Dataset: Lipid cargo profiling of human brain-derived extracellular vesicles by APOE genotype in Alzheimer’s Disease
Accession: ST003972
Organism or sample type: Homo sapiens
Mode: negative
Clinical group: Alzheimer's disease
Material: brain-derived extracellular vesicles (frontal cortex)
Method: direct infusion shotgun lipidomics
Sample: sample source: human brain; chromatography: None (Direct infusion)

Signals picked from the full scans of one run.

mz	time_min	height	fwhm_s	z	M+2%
737.494	0.47	8.5e4	55	-	-
890.687	0.47	7.4e4	31	-	-
827.521	0.47	6.9e4	4	-	-
813.585	0.47	6.4e4	6	-	-
854.504	0.51	6.1e4	5	-	-
821.632	0.51	1.9e5	31	-	-
818.629	0.51	1.1e5	39	-	-
818.533	0.51	1.0e5	48	-	-
782.569	0.51	7.6e4	72	-	-
768.569	0.52	3.7e5	71	-	-
877.656	0.52	9.7e4	6	-	-
647.467	0.52	8.4e4	16	-	-
846.505	0.52	7.2e4	6	-	-
874.584	0.52	7.1e4	5	-	-
796.601	0.52	6.8e4	6	-	-
819.616	0.52	6.7e4	9	-	-
746.514	0.56	7.4e4	20	-	-
724.529	0.56	7.3e4	10	-	-
805.544	0.56	7.2e4	63	-	-
608.358	0.56	6.2e4	4	-	-
824.576	0.57	3.7e5	103	-	-
835.570	0.57	6.6e4	8	-	-
668.379	0.57	6.3e4	3	-	-
644.961	0.57	6.2e4	8	-	-
752.561	0.58	1.1e5	31	-	-
676.384	0.58	6.3e4	9	-	-
715.005	0.58	6.3e4	17	-	-
819.633	0.58	6.1e4	9	-	-
658.527	0.58	1.5e5	35	-	-
742.334	0.58	1.3e5	27	-	-
889.583	0.58	1.0e5	17	-	-
847.628	0.58	9.1e4	28	-	-
770.365	0.58	7.6e4	31	-	-
740.524	0.58	7.2e4	42	-	-
796.600	0.58	7.1e4	21	-	-
592.363	0.58	6.7e4	12	-	-
698.605	0.58	6.3e4	4	-	-
846.660	0.59	3.3e5	75	-	-
685.611	0.59	1.7e5	69	-	-
919.676	0.59	9.6e4	25	-	-
722.514	0.59	8.2e4	4	-	-
784.511	0.59	7.7e4	30	-	-
808.511	0.59	7.7e4	21	-	-
648.353	0.59	6.6e4	6	-	-
790.598	0.59	6.6e4	11	-	-
658.240	0.60	2.4e5	69	-	-
714.302	0.60	1.8e5	50	-	-
973.786	0.60	1.1e5	40	1	-
833.649	0.60	8.6e4	73	-	-
812.510	0.60	7.8e4	17	-	-
687.274	0.60	7.2e4	35	-	-
886.655	0.60	7.1e4	23	-	-
557.321	0.60	6.1e4	12	-	-
804.541	0.61	1.4e5	57	-	-
686.605	0.61	1.0e5	60	-	-
879.672	0.61	8.6e4	42	-	-
853.580	0.61	8.2e4	87	-	-
796.515	0.61	8.2e4	43	-	-
764.538	0.61	7.8e4	15	-	-
821.490	0.61	7.2e4	10	-	-
581.330	0.61	7.0e4	13	-	-
823.566	0.61	6.7e4	10	-	-
727.493	0.61	6.5e4	9	-	-
846.623	0.63	1.1e5	47	-	-
660.555	0.64	6.9e4	14	-	-
587.319	0.64	6.6e4	13	-	-
778.540	0.64	6.3e4	5	-	-
882.515	0.65	8.4e4	42	-	-
627.533	0.65	6.5e4	4	-	-
731.489	0.66	8.8e4	49	-	-
850.524	0.66	7.4e4	4	-	-
838.597	0.66	7.3e4	11	-	-
798.531	0.68	9.3e4	75	-	-
887.658	0.68	6.2e4	4	-	-
727.475	0.68	6.1e4	8	-	-
808.528	0.69	1.3e5	51	-	-
710.624	0.69	1.0e5	44	-	-
791.542	0.69	1.0e5	18	-	-
916.620	0.69	8.9e4	59	-	-
843.633	0.69	8.8e4	47	-	-
872.641	0.69	8.1e4	55	-	-
876.590	0.69	7.8e4	41	-	-
768.516	0.70	1.4e5	96	-	-
917.542	0.70	8.5e4	77	-	-
828.579	0.70	8.1e4	29	-	-
870.624	0.71	6.8e4	18	-	-
813.586	0.71	6.7e4	6	-	-
835.648	0.71	8.1e4	50	-	-
835.569	0.71	7.4e4	39	-	-
874.583	0.71	7.1e4	20	-	-
743.488	0.71	6.7e4	8	-	-
745.523	0.71	6.1e4	14	-	-
722.508	0.72	9.5e4	76	-	-
830.630	0.72	8.7e4	47	-	-
594.964	0.73	6.9e4	4	-	-
728.525	0.74	7.4e4	13	-	-
725.478	0.76	8.3e4	73	-	-
872.567	0.76	7.6e4	41	-	-
661.548	0.76	7.0e4	17	-	-
620.944	0.77	7.1e4	12	-	-
764.523	0.78	1.3e5	73	-	-
850.667	0.78	1.2e5	28	-	-
866.660	0.78	1.2e5	34	-	-
890.687	0.78	8.2e4	29	-	-
781.574	0.78	7.6e4	7	-	-
687.274	0.78	7.3e4	9	3	-
830.555	0.78	7.2e4	10	-	-
850.524	0.78	6.6e4	8	-	-
870.552	0.78	6.5e4	9	-	-
631.211	0.78	6.3e4	9	-	-
820.565	0.78	5.1e5	87	1	-
859.664	0.78	2.7e5	97	-	-
794.602	0.78	2.6e5	55	1	-
877.675	0.78	2.4e5	21	-	-
848.654	0.78	2.3e5	19	-	-
862.610	0.78	2.2e5	72	1	-
807.553	0.78	2.0e5	42	-	-
851.640	0.78	1.6e5	50	-	-
760.552	0.78	1.2e5	38	-	-
740.539	0.78	1.2e5	53	-	-
792.556	0.78	1.0e5	25	-	-
822.634	0.78	1.0e5	49	-	-
724.487	0.78	9.4e4	77	2	-
876.653	0.78	9.2e4	62	1	-
782.533	0.78	8.9e4	137	-	-
949.531	0.78	7.7e4	92	-	-
634.337	0.78	7.4e4	17	-	-
876.591	0.78	7.4e4	6	-	-
715.306	0.78	7.1e4	5	-	-
770.365	0.78	7.1e4	21	-	-
803.582	0.78	7.1e4	14	-	-
790.597	0.78	6.5e4	4	-	-
601.324	0.78	6.1e4	19	-	-
903.610	0.79	1.1e5	19	-	-
757.504	0.79	1.1e5	12	-	-
860.657	0.79	1.0e5	52	-	-
840.534	0.79	9.8e4	35	-	-
773.555	0.79	8.2e4	38	-	-
882.514	0.79	8.0e4	18	-	-
778.540	0.79	7.7e4	18	-	-
965.562	0.79	7.4e4	6	-	-
823.566	0.79	6.4e4	3	-	-
774.966	0.79	6.1e4	6	-	-
603.514	0.80	4.6e5	108	-	-
865.504	0.80	8.5e4	97	-	-
659.539	0.80	8.3e4	8	-	-
900.527	0.80	8.0e4	31	-	-
784.512	0.80	6.9e4	22	-	-
798.565	0.81	1.2e5	5	-	-
697.611	0.81	1.0e5	41	-	-
739.511	0.81	9.9e4	58	-	-
901.547	0.81	9.0e4	58	-	-
755.543	0.81	8.1e4	106	-	-
828.540	0.81	7.7e4	39	-	-
608.321	0.81	7.3e4	74	-	-
755.580	0.81	7.2e4	8	-	-
769.519	0.81	6.4e4	7	-	-
796.563	0.82	1.9e5	5	-	-
620.358	0.82	7.8e4	10	-	-
716.299	0.82	6.7e4	13	-	-
822.529	0.86	8.7e4	57	-	-
794.549	0.88	6.5e6	105	1	-
765.570	0.88	2.7e6	73	1	28
768.533	0.88	2.6e6	87	1	33
601.517	0.88	1.4e6	107	-	-
823.584	0.88	6.0e5	87	-	-
793.601	0.88	5.6e5	72	-	-
806.549	0.88	4.2e5	87	-	-
738.542	0.88	3.9e5	72	-	-
865.656	0.88	3.6e5	69	-	-
792.533	0.88	3.6e5	103	-	-
889.674	0.88	2.9e5	72	-	-
739.534	0.88	2.3e5	73	-	-
798.553	0.88	1.7e5	4	-	-
837.624	0.88	1.2e5	22	-	-
893.539	0.88	1.1e5	18	-	-
919.676	0.88	1.0e5	18	-	-
860.596	0.88	1.0e5	72	-	-
819.616	0.88	9.6e4	19	-	-
851.660	0.88	9.4e4	30	-	-
830.630	0.88	9.2e4	24	-	-
742.498	0.88	8.8e4	22	-	-
658.573	0.88	8.8e4	10	-	-
643.556	0.88	8.6e4	57	-	-
681.525	0.88	8.1e4	77	-	-
827.522	0.88	8.1e4	23	-	-
931.640	0.88	8.0e4	55	-	-
671.596	0.88	7.5e4	20	-	-
764.538	0.88	7.4e4	7	-	-
788.583	0.88	7.4e4	6	-	-
716.299	0.88	6.9e4	12	-	-
653.493	0.88	6.8e4	43	-	-
886.655	0.88	6.5e4	8	-	-
630.562	0.89	6.7e4	6	-	-
756.557	0.89	6.2e4	6	-	-
916.522	0.89	6.1e4	6	-	-
791.542	0.94	9.5e4	5	-	-
974.790	0.95	7.7e4	40	-	-
634.337	0.95	7.0e4	2	-	-
887.658	0.95	6.3e4	13	-	-
